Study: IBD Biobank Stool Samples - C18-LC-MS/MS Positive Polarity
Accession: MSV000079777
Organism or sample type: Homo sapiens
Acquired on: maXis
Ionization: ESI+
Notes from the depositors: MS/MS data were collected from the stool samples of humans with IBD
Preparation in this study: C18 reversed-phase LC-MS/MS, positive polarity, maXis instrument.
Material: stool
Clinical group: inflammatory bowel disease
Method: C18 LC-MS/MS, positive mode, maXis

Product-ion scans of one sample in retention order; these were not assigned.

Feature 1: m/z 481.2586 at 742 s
Mass | rel. int. %
---: | ---:
481.2593 | 100
479.3516 | 11
478.4165 | 9
343.8148 | 13
334.1463 | 10
325.2247 | 9
315.1770 | 14
276.7644 | 10
270.9456 | 10
267.0369 | 10
233.1210 | 9
209.0571 | 10
188.9940 | 11
184.8822 | 12
168.0873 | 10
151.0910 | 9
140.8973 | 12
118.0813 | 9

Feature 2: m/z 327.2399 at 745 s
Mass | rel. int. %
---: | ---:
327.2390 | 100
317.9767 | 6
285.2874 | 8
241.2132 | 6
238.8847 | 10
235.9185 | 6
233.9050 | 7
230.8719 | 6
228.9016 | 6
215.8979 | 11
215.1857 | 7
212.8890 | 10
210.8883 | 8
202.8742 | 8
193.8880 | 10
165.8157 | 7
165.1159 | 8
162.1047 | 6

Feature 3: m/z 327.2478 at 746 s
Mass | rel. int. %
---: | ---:
327.2469 | 100
325.2284 | 14
284.3143 | 7
271.0862 | 8
266.2704 | 7
247.8270 | 7
245.9312 | 7
235.9123 | 8
233.9116 | 15
233.2039 | 7
230.8735 | 7
228.9062 | 10
220.2391 | 7
127.9857 | 7
124.0783 | 7
106.0794 | 7
100.0839 | 7
67.0841 | 7

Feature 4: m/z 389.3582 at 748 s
Mass | rel. int. %
---: | ---:
389.3587 | 11
387.3916 | 9
386.3339 | 8
349.2286 | 9
346.1839 | 8
302.1073 | 10
281.2057 | 9
255.0438 | 9
233.1937 | 8
228.0859 | 8
191.1320 | 8
189.0436 | 8
184.8932 | 8
150.0310 | 11
149.0300 | 100
116.0502 | 8
109.1057 | 9
108.0493 | 9

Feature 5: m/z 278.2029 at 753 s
Mass | rel. int. %
---: | ---:
278.2010 | 23
263.1794 | 11
248.9025 | 10
237.1586 | 11
234.1336 | 15
221.1319 | 10
220.0159 | 12
210.1370 | 12
186.1338 | 19
159.1242 | 11
150.0310 | 13
149.0309 | 100
137.1425 | 11
134.1445 | 11
131.0885 | 12
122.0375 | 10
121.0325 | 18
117.0713 | 12

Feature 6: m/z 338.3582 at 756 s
Mass | rel. int. %
---: | ---:
338.3574 | 100
318.6912 | 7
277.0736 | 6
229.1764 | 8
214.1094 | 7
204.9058 | 8
191.2140 | 8
191.1865 | 7
168.1069 | 6
158.9766 | 8
158.0081 | 8
153.1346 | 7
143.0243 | 7
142.1318 | 7
127.0824 | 6
121.0996 | 6
111.1414 | 7
107.0904 | 14

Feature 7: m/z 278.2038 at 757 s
Mass | rel. int. %
---: | ---:
278.2027 | 33
249.1661 | 17
234.1347 | 21
215.0995 | 9
206.1075 | 11
205.1116 | 13
201.1566 | 14
192.1040 | 9
191.0921 | 17
187.1376 | 12
164.1562 | 10
150.0313 | 14
149.0301 | 100
145.1191 | 11
143.0980 | 11
138.0732 | 14
121.0351 | 19
97.9489 | 10

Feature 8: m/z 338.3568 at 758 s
Mass | rel. int. %
---: | ---:
338.3575 | 100
284.3501 | 8
284.3010 | 10
239.1528 | 8
221.0050 | 9
218.8765 | 7
209.0867 | 8
200.8680 | 9
198.8895 | 9
192.0200 | 8
179.1216 | 8
159.9906 | 8
157.1097 | 7
144.9705 | 9
135.1225 | 8
107.0903 | 8
95.0879 | 9
93.0788 | 9

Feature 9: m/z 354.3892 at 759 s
Mass | rel. int. %
---: | ---:
354.3893 | 100
352.2781 | 5
349.1808 | 5
298.3207 | 5
285.3098 | 12
284.3074 | 46
283.9980 | 6
279.0784 | 5
217.1739 | 5
184.8923 | 7
172.0677 | 6
158.9752 | 5
158.1616 | 5
149.1089 | 5
142.1267 | 5
116.1118 | 7
114.0943 | 5
102.0955 | 5

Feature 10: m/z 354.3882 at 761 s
Mass | rel. int. %
---: | ---:
354.3882 | 100
352.3722 | 4
312.2227 | 4
292.8018 | 4
285.3117 | 13
284.3072 | 34
255.0713 | 4
254.1610 | 4
227.1882 | 4
193.0653 | 5
189.0347 | 4
187.1753 | 5
177.1768 | 5
172.1747 | 4
171.1226 | 4
159.0115 | 5
112.0588 | 4
102.0956 | 4

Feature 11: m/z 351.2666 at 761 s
Mass | rel. int. %
---: | ---:
349.1999 | 100
332.2093 | 37
287.2467 | 35
284.3098 | 98
278.0534 | 40
250.8003 | 36
213.1706 | 34
200.2176 | 35
184.9114 | 34
158.1579 | 34
149.1479 | 35
138.0613 | 41
116.1076 | 40
113.0676 | 33
109.1094 | 34
104.1404 | 44
102.0976 | 46
97.1046 | 35

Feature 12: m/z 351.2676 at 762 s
Mass | rel. int. %
---: | ---:
349.2047 | 63
333.2181 | 23
304.2798 | 26
295.1406 | 22
284.3091 | 100
281.2552 | 25
280.1529 | 25
261.1075 | 25
257.1670 | 23
256.0952 | 23
187.1214 | 21
182.0926 | 23
167.8339 | 33
159.1247 | 26
158.1607 | 23
154.0578 | 22
109.0661 | 21
102.1099 | 27

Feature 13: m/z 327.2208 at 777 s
Mass | rel. int. %
---: | ---:
327.2215 | 100
325.2021 | 24
325.1653 | 7
257.8827 | 8
243.8756 | 11
238.8796 | 9
233.8951 | 10
232.8577 | 7
230.8928 | 7
230.8630 | 8
220.8676 | 9
217.8736 | 7
215.8852 | 8
210.8788 | 7
192.8669 | 13
117.9564 | 9
116.9660 | 9
115.9597 | 21

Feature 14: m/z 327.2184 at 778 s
Mass | rel. int. %
---: | ---:
327.2175 | 100
287.0251 | 6
284.2914 | 8
274.9969 | 8
262.8845 | 6
261.8815 | 8
251.9053 | 8
233.8932 | 14
222.8581 | 12
220.8572 | 8
215.8847 | 16
212.8717 | 11
210.8769 | 10
202.8669 | 8
192.8657 | 9
165.1060 | 8
122.0277 | 6
115.9588 | 8

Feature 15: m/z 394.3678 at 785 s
Mass | rel. int. %
---: | ---:
394.3674 | 100
324.2801 | 1
323.2758 | 5
322.2690 | 5
135.1065 | 2
134.1034 | 19
106.0705 | 1

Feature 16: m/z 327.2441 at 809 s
Mass | rel. int. %
---: | ---:
327.2444 | 100
325.2261 | 11
279.9169 | 11
251.9243 | 11
245.8909 | 18
240.8895 | 12
238.8899 | 9
235.9064 | 14
233.9109 | 35
230.8936 | 9
228.9055 | 10
220.8811 | 15
217.8938 | 12
215.9019 | 28
210.8916 | 9
194.8829 | 9
190.9086 | 11
115.9670 | 10

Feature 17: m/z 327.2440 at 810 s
Mass | rel. int. %
---: | ---:
327.2426 | 100
325.2297 | 22
261.9115 | 9
246.9137 | 7
245.8961 | 8
243.9081 | 8
238.8895 | 13
235.9082 | 11
233.9085 | 24
230.8890 | 11
220.8765 | 13
217.8993 | 8
215.8951 | 13
210.8927 | 8
186.2300 | 9
180.0161 | 7
117.9633 | 9
115.9727 | 8

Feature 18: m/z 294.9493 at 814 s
Mass | rel. int. %
---: | ---:
293.2278 | 10
293.1633 | 17
240.1537 | 11
232.0054 | 15
229.9639 | 24
218.2016 | 12
213.9497 | 11
211.9547 | 11
211.7751 | 10
185.9790 | 15
158.9709 | 22
126.9735 | 12
119.9601 | 25
118.9678 | 14
117.9628 | 64
116.9748 | 11
115.9694 | 100
109.1043 | 10

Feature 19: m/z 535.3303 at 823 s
Mass | rel. int. %
---: | ---:
535.3320 | 100
471.8101 | 16
453.7922 | 19
426.8000 | 25
408.7976 | 25
403.1525 | 22
379.7903 | 18
363.7999 | 40
336.8123 | 54
319.8119 | 17
318.8004 | 48
308.8253 | 16
304.0528 | 16
291.8115 | 33
290.8020 | 18
223.2472 | 16
155.0020 | 15
135.0355 | 18

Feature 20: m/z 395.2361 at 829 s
Mass | rel. int. %
---: | ---:
393.2038 | 95
333.1367 | 55
324.7943 | 61
323.2628 | 76
259.7572 | 63
206.1171 | 68
184.9899 | 56
177.0009 | 69
175.0399 | 54
173.0080 | 56
167.0469 | 55
163.0754 | 60
158.9657 | 100
156.9804 | 72
156.1820 | 59
142.9985 | 64
130.9991 | 76
110.0470 | 56

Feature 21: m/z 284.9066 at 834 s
Mass | rel. int. %
---: | ---:
240.8729 | 19
238.8748 | 44
233.8948 | 49
232.8647 | 29
230.8705 | 28
228.8893 | 63
222.8604 | 29
220.8648 | 40
217.8836 | 19
215.8862 | 22
211.8822 | 20
210.8815 | 100
202.8642 | 36
194.8671 | 41
192.8710 | 52
133.9706 | 19
126.9636 | 22
115.9618 | 33

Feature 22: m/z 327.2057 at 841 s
Mass | rel. int. %
---: | ---:
327.2061 | 100
325.1909 | 14
261.8786 | 11
243.8668 | 23
238.8615 | 19
233.8823 | 12
232.8493 | 11
230.8491 | 14
228.8806 | 9
220.8474 | 9
215.8728 | 17
212.8649 | 13
210.8695 | 14
192.8626 | 9
174.9822 | 10
158.9502 | 11
115.9551 | 26
98.9568 | 12

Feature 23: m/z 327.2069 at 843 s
Mass | rel. int. %
---: | ---:
327.2086 | 100
261.8760 | 11
243.8682 | 11
238.8629 | 8
233.8853 | 24
228.8803 | 12
220.8541 | 9
217.8668 | 10
216.8738 | 12
215.8729 | 32
206.0416 | 8
204.8519 | 9
202.8529 | 9
192.8578 | 15
158.9548 | 16
149.0070 | 8
117.9499 | 12
115.9593 | 14

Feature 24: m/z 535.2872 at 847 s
Mass | rel. int. %
---: | ---:
535.2896 | 100
489.7701 | 16
453.7581 | 25
426.7695 | 30
381.7729 | 18
363.7637 | 18
343.7982 | 14
340.9344 | 13
336.7832 | 19
318.7729 | 30
301.1896 | 15
294.9679 | 18
289.7736 | 13
283.0727 | 15
277.7803 | 14
267.7909 | 16
255.1825 | 13
171.0514 | 15

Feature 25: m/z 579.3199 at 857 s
Mass | rel. int. %
---: | ---:
579.3182 | 100
577.3883 | 11
576.3707 | 13
446.9180 | 8
437.0728 | 10
431.1505 | 13
389.2049 | 10
349.1082 | 9
347.1685 | 10
344.2010 | 9
328.2203 | 9
309.9892 | 10
307.0948 | 10
283.0788 | 10
254.0146 | 8
231.0945 | 10
227.1291 | 8
158.9576 | 8

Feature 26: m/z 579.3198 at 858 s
Mass | rel. int. %
---: | ---:
579.3176 | 100
576.3948 | 11
473.3348 | 9
445.1689 | 9
441.1394 | 10
436.3555 | 11
425.1061 | 9
406.2067 | 11
373.2198 | 11
345.2982 | 10
343.1810 | 10
293.1539 | 10
285.0764 | 13
274.1353 | 15
255.0429 | 9
241.0323 | 11
226.8543 | 14
211.0999 | 10

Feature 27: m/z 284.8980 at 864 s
Mass | rel. int. %
---: | ---:
240.8683 | 20
238.8677 | 21
233.8874 | 79
232.8526 | 25
230.8680 | 20
228.8835 | 51
222.8575 | 26
220.8586 | 30
217.8748 | 22
215.8799 | 51
212.8685 | 36
210.8758 | 100
202.8611 | 38
192.8644 | 69
174.8530 | 26
117.9527 | 23
116.9654 | 35
115.9587 | 45

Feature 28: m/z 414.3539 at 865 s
Mass | rel. int. %
---: | ---:
414.3534 | 100
411.3185 | 7
370.0103 | 8
369.1821 | 7
369.1467 | 16
367.7770 | 7
345.2166 | 7
325.2117 | 8
283.1929 | 7
245.0632 | 7
193.0343 | 7
191.0785 | 8
187.0798 | 8
176.0515 | 7
172.1229 | 9
147.8992 | 9
142.0336 | 7
116.0523 | 8

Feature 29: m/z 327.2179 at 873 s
Mass | rel. int. %
---: | ---:
327.2171 | 100
325.2029 | 21
261.8822 | 15
243.8758 | 16
241.8706 | 12
238.8695 | 16
233.8923 | 29
228.8857 | 13
220.8662 | 28
216.8889 | 12
215.8810 | 18
210.8780 | 18
202.8605 | 12
194.8601 | 19
192.8664 | 18
186.2124 | 12
167.8637 | 13
158.9570 | 19

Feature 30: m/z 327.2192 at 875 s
Mass | rel. int. %
---: | ---:
327.2184 | 100
325.2130 | 12
291.2237 | 10
263.8801 | 11
261.8923 | 12
245.8764 | 13
244.8755 | 14
243.8753 | 24
238.8713 | 21
233.8915 | 18
232.8517 | 11
220.8621 | 11
217.8815 | 10
215.8846 | 17
210.8799 | 13
204.8613 | 9
203.8639 | 11
202.8700 | 11

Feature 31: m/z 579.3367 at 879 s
Mass | rel. int. %
---: | ---:
579.3365 | 100
576.3706 | 9
510.8609 | 11
411.1401 | 10
398.1138 | 11
373.2212 | 16
344.2150 | 11
329.2646 | 12
328.2302 | 12
317.0340 | 9
299.2855 | 9
293.0971 | 10
276.1308 | 10
272.9789 | 10
255.0419 | 11
227.1509 | 10
184.8927 | 12
119.0867 | 11

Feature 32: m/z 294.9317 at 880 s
Mass | rel. int. %
---: | ---:
254.2796 | 9
247.1229 | 9
229.9518 | 26
224.2013 | 10
218.1120 | 9
211.9399 | 11
208.0960 | 9
205.1502 | 9
201.0005 | 8
180.9734 | 9
163.0741 | 12
135.9634 | 19
135.0808 | 10
127.9510 | 9
119.9516 | 15
117.9564 | 100
115.9622 | 56
99.9667 | 9

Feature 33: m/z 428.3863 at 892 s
Mass | rel. int. %
---: | ---:
428.3852 | 100
359.2444 | 8
359.1937 | 13
341.2520 | 7
341.1758 | 7
327.1786 | 8
315.1791 | 7
291.1052 | 9
230.0977 | 9
226.9426 | 9
208.2199 | 12
207.0942 | 8
191.1816 | 9
191.1404 | 7
158.9606 | 9
157.9846 | 9
119.0847 | 7
70.0957 | 7

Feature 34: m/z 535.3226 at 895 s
Mass | rel. int. %
---: | ---:
535.3238 | 100
532.3964 | 16
489.3063 | 11
426.7960 | 17
388.8614 | 20
381.7950 | 14
373.2367 | 12
363.7829 | 17
362.7963 | 12
318.7925 | 20
315.1933 | 12
268.9803 | 13
204.0997 | 12
199.0005 | 12
191.0314 | 12
162.0512 | 15
155.0633 | 14
119.0549 | 11

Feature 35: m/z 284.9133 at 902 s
Mass | rel. int. %
---: | ---:
258.8853 | 22
238.8824 | 28
236.8926 | 18
233.9032 | 58
230.8745 | 48
228.8950 | 28
220.8729 | 43
217.8839 | 26
216.8895 | 22
215.8918 | 42
212.8823 | 18
210.8851 | 55
202.8702 | 26
194.8683 | 25
192.8752 | 100
174.8638 | 16
117.9629 | 15
115.9637 | 45

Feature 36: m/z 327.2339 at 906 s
Mass | rel. int. %
---: | ---:
327.2346 | 100
325.2184 | 20
261.8947 | 18
245.8842 | 14
243.8858 | 23
238.8833 | 30
234.9019 | 17
233.9035 | 38
232.8610 | 14
230.8671 | 23
228.8962 | 28
220.8734 | 14
217.8895 | 21
215.8903 | 32
210.8953 | 19
192.8766 | 17
116.9744 | 17
115.9678 | 16

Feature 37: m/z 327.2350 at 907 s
Mass | rel. int. %
---: | ---:
327.2340 | 100
325.2213 | 12
261.8988 | 16
245.8809 | 14
244.8912 | 10
240.8802 | 14
238.8820 | 13
235.9004 | 12
233.9037 | 10
228.8980 | 14
221.8674 | 9
220.8706 | 17
217.8901 | 19
215.8937 | 19
202.8710 | 9
194.8711 | 9
192.8765 | 11
116.9769 | 10

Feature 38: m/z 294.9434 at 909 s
Mass | rel. int. %
---: | ---:
293.1473 | 8
247.9719 | 14
231.9554 | 10
229.9617 | 15
197.0909 | 9
191.0900 | 8
168.1534 | 9
158.9693 | 12
135.9703 | 11
134.9846 | 8
133.9782 | 14
126.9712 | 8
119.9851 | 9
119.9584 | 44
118.9640 | 10
117.9615 | 100
116.9723 | 14
115.9654 | 64

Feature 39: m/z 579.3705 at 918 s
Mass | rel. int. %
---: | ---:
579.3688 | 100
576.4404 | 9
505.2359 | 13
453.2188 | 8
447.1926 | 10
444.1502 | 8
375.2566 | 9
373.2430 | 8
325.2273 | 15
299.2133 | 8
294.1631 | 9
273.7110 | 9
229.1216 | 9
214.0798 | 8
213.1443 | 10
199.0548 | 9
184.9844 | 9
158.9699 | 8

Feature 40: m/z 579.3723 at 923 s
Mass | rel. int. %
---: | ---:
579.3725 | 100
577.4354 | 17
577.3941 | 14
534.4092 | 12
438.8402 | 15
415.3041 | 13
374.2468 | 17
359.1736 | 13
346.0502 | 14
343.2319 | 19
329.1809 | 12
327.2516 | 20
320.8848 | 13
317.1852 | 12
315.1493 | 15
198.9663 | 13
172.1237 | 14
160.9108 | 12

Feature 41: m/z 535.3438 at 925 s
Mass | rel. int. %
---: | ---:
535.3459 | 100
532.4072 | 19
426.8196 | 23
408.8145 | 13
381.8094 | 13
373.1756 | 24
366.2728 | 16
363.7996 | 34
336.8185 | 17
318.8038 | 31
303.1700 | 13
301.2197 | 17
282.9723 | 17
268.9518 | 14
255.0646 | 13
157.0265 | 15
121.1053 | 14
90.9806 | 14

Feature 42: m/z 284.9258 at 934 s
Mass | rel. int. %
---: | ---:
251.9233 | 16
243.9078 | 16
238.8893 | 29
235.9121 | 19
233.9119 | 42
232.8764 | 22
230.8809 | 38
229.9011 | 18
228.9055 | 37
222.8800 | 25
220.8815 | 22
215.9010 | 35
212.8908 | 22
210.8935 | 45
202.8792 | 55
194.8785 | 29
192.8848 | 100
115.9687 | 54

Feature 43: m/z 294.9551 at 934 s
Mass | rel. int. %
---: | ---:
293.2475 | 10
248.9900 | 10
229.9681 | 16
225.1013 | 10
214.9529 | 10
212.9583 | 10
211.9556 | 24
189.0341 | 11
165.1806 | 12
162.0253 | 10
158.0297 | 10
155.0081 | 14
149.0161 | 13
135.9755 | 11
119.9599 | 24
117.9907 | 12
117.9662 | 100
115.9708 | 72

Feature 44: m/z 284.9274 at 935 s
Mass | rel. int. %
---: | ---:
245.8961 | 18
240.8867 | 37
235.9060 | 36
233.9147 | 61
230.8925 | 45
228.9093 | 45
222.8777 | 27
220.8822 | 31
215.9006 | 72
212.8930 | 17
210.8960 | 100
208.9021 | 19
202.8797 | 35
194.8815 | 32
192.8857 | 61
126.9748 | 19
117.9663 | 20
115.9709 | 42

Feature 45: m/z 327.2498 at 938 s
Mass | rel. int. %
---: | ---:
327.2496 | 100
325.2261 | 15
263.9094 | 14
261.9109 | 13
251.9216 | 13
245.8961 | 45
243.9033 | 23
238.8925 | 25
235.9127 | 13
233.9156 | 26
228.9045 | 11
220.8853 | 21
218.8977 | 12
215.9029 | 12
202.8784 | 13
192.8824 | 11
158.9738 | 11
116.9808 | 12

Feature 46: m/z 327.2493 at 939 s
Mass | rel. int. %
---: | ---:
327.2488 | 100
325.2330 | 20
325.1950 | 11
261.9106 | 18
251.9245 | 10
245.8932 | 14
244.9047 | 9
238.9010 | 13
235.9140 | 9
233.9157 | 17
220.8819 | 7
217.8968 | 18
215.8993 | 12
186.2310 | 9
116.9827 | 14
115.9710 | 14
98.9680 | 8
70.0821 | 7

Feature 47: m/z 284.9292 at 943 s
Mass | rel. int. %
---: | ---:
261.9138 | 30
245.8943 | 33
238.8968 | 44
235.9111 | 44
233.9157 | 86
228.9064 | 40
222.8830 | 29
220.8815 | 57
217.9005 | 23
215.9041 | 100
212.8927 | 41
210.8969 | 66
204.8794 | 24
202.8810 | 52
192.8845 | 43
174.8731 | 31
116.9787 | 27
115.9714 | 53

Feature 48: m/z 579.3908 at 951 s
Mass | rel. int. %
---: | ---:
579.3912 | 100
507.2966 | 10
447.3795 | 8
446.0561 | 8
420.1659 | 9
373.2603 | 10
327.2495 | 14
327.0502 | 8
311.1785 | 8
271.1731 | 8
268.2350 | 10
246.1198 | 15
243.1041 | 8
177.0573 | 10
159.9798 | 8
141.1300 | 10
140.0788 | 9
84.0850 | 9

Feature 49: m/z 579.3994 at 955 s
Mass | rel. int. %
---: | ---:
579.3973 | 100
577.4889 | 17
577.4036 | 19
532.3485 | 12
441.1863 | 12
373.2617 | 20
327.2537 | 17
309.2449 | 11
298.9465 | 11
293.1798 | 11
226.9657 | 11
222.1520 | 11
184.9234 | 10
174.9543 | 12
170.9753 | 10
158.9795 | 10
133.0786 | 10
126.0602 | 11

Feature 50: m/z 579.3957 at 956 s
Mass | rel. int. %
---: | ---:
579.3966 | 100
577.3747 | 13
572.8745 | 11
531.2481 | 12
491.3722 | 9
487.3705 | 10
484.4741 | 10
411.2770 | 13
343.2422 | 10
327.2537 | 16
315.1701 | 10
314.0700 | 11
299.2228 | 12
264.8587 | 12
196.0110 | 10
174.9542 | 12
170.9805 | 13
135.0164 | 10

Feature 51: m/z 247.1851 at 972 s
Mass | rel. int. %
---: | ---:
206.1606 | 1
190.1279 | 3
189.1278 | 4
171.0936 | 1
165.1258 | 13
163.1114 | 2
149.1021 | 2
148.0981 | 43
135.0108 | 1
126.0933 | 2
125.0981 | 11
124.0961 | 100
108.0722 | 3
107.0693 | 13
106.0876 | 1
98.0952 | 2
95.9006 | 1
90.9856 | 1

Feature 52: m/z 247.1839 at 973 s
Mass | rel. int. %
---: | ---:
245.2101 | 1
220.1476 | 1
206.1533 | 4
189.1268 | 3
173.1031 | 1
169.1687 | 1
166.1272 | 2
165.1244 | 12
165.0853 | 1
149.0985 | 4
148.0967 | 30
125.9439 | 1
125.0976 | 8
124.0954 | 100
123.9781 | 1
107.0678 | 9
96.0440 | 1
94.9562 | 1

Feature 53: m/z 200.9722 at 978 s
Mass | rel. int. %
---: | ---:
159.9931 | 12
159.9433 | 22
155.9735 | 26
143.9530 | 9
143.9340 | 8
142.9376 | 14
141.9364 | 27
139.9837 | 10
138.9625 | 9
137.9612 | 27
133.9711 | 13
132.9781 | 9
128.9586 | 9
114.9486 | 47
109.9676 | 11
98.9350 | 9
96.9373 | 100
93.9725 | 12

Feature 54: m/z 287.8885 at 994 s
Mass | rel. int. %
---: | ---:
236.8756 | 17
226.8947 | 36
218.8629 | 23
208.8836 | 100
202.8693 | 24
200.8686 | 52
198.8688 | 17
190.8737 | 61
188.8795 | 24
180.8853 | 34
174.8991 | 28
173.8655 | 21
172.8619 | 53
170.8640 | 21
156.8866 | 18
156.8654 | 25
143.8570 | 20
113.9616 | 17

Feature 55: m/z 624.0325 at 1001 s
Mass | rel. int. %
---: | ---:
624.0298 | 3
622.0290 | 100
559.0195 | 1
558.0157 | 4
541.0087 | 2
540.0065 | 13
477.9890 | 7
475.9940 | 3
455.9884 | 3
415.9732 | 2
413.9752 | 2
395.9697 | 1
393.9699 | 4
351.9604 | 2
333.9479 | 1
331.9507 | 2
289.9432 | 2
245.9338 | 2

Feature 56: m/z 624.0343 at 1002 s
Mass | rel. int. %
---: | ---:
624.0339 | 2
622.0287 | 100
558.0152 | 6
541.0067 | 2
540.0072 | 13
477.9884 | 6
475.9933 | 3
455.9855 | 2
415.9708 | 3
413.9774 | 2
393.9701 | 3
331.9518 | 2
289.9433 | 1
269.9363 | 1
125.9911 | 1

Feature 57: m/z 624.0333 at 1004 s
Mass | rel. int. %
---: | ---:
624.0329 | 3
622.0298 | 100
558.0145 | 5
541.0069 | 2
540.0053 | 13
478.9932 | 2
477.9899 | 7
475.9931 | 4
457.9822 | 2
455.9843 | 3
415.9716 | 2
413.9770 | 2
393.9707 | 3
352.9444 | 1
351.9599 | 1
331.9520 | 2
289.9403 | 2
287.9495 | 1

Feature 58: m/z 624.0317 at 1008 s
Mass | rel. int. %
---: | ---:
624.0315 | 2
622.0291 | 100
558.0150 | 4
541.0108 | 1
540.0062 | 10
477.9901 | 5
475.9951 | 4
455.9875 | 2
415.9702 | 3
413.9759 | 2
393.9685 | 3
351.9569 | 2
331.9512 | 2
289.9423 | 2
287.9462 | 1

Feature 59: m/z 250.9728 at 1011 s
Mass | rel. int. %
---: | ---:
206.9722 | 4
206.8865 | 10
193.9132 | 4
181.0736 | 4
180.9025 | 5
156.8979 | 5
142.9982 | 4
134.9382 | 4
133.9708 | 15
118.9205 | 5
117.0378 | 4
116.9611 | 15
115.9591 | 100
114.9611 | 5
113.9642 | 10
98.9843 | 4
97.9911 | 7
87.9070 | 4

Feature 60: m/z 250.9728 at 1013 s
Mass | rel. int. %
---: | ---:
243.1602 | 7
203.9379 | 6
201.0105 | 6
192.8987 | 7
189.8738 | 7
188.9918 | 11
182.9939 | 9
172.0883 | 7
156.8855 | 10
136.0035 | 6
134.0139 | 7
133.9699 | 32
128.9992 | 6
116.9601 | 12
115.9589 | 100
100.9271 | 8
98.9895 | 6
96.9375 | 7

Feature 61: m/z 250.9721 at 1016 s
Mass | rel. int. %
---: | ---:
225.9268 | 10
221.8877 | 9
207.9601 | 10
205.9869 | 9
198.9108 | 9
190.8721 | 14
190.1012 | 10
189.0831 | 9
183.0665 | 9
169.8997 | 10
154.9668 | 8
152.9431 | 15
147.0797 | 11
133.9713 | 39
117.9147 | 10
116.9595 | 9
115.9589 | 100
97.9906 | 14

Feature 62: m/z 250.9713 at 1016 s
Mass | rel. int. %
---: | ---:
226.9558 | 11
224.9211 | 12
208.9100 | 10
206.8923 | 10
203.9353 | 16
192.0714 | 7
187.9259 | 9
184.9377 | 13
170.9299 | 7
168.8649 | 8
148.9321 | 7
133.9695 | 35
118.9205 | 8
117.9976 | 7
117.9584 | 12
115.9592 | 100
113.9612 | 12
97.9913 | 13

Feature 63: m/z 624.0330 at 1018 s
Mass | rel. int. %
---: | ---:
624.0392 | 3
622.0291 | 100
558.0153 | 5
541.0043 | 2
540.0051 | 15
478.9889 | 1
477.9894 | 6
475.9938 | 3
457.9867 | 1
455.9873 | 3
415.9715 | 2
413.9766 | 3
393.9698 | 3
351.9570 | 2
333.9492 | 2
331.9547 | 2
289.9425 | 1

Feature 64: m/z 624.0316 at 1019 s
Mass | rel. int. %
---: | ---:
624.0347 | 3
622.0287 | 100
558.0145 | 5
541.0090 | 2
540.0048 | 13
478.9862 | 1
477.9902 | 6
475.9923 | 4
457.9830 | 1
455.9865 | 3
415.9714 | 3
413.9757 | 3
393.9706 | 3
351.9610 | 1
331.9533 | 2
289.9427 | 3
245.9377 | 1
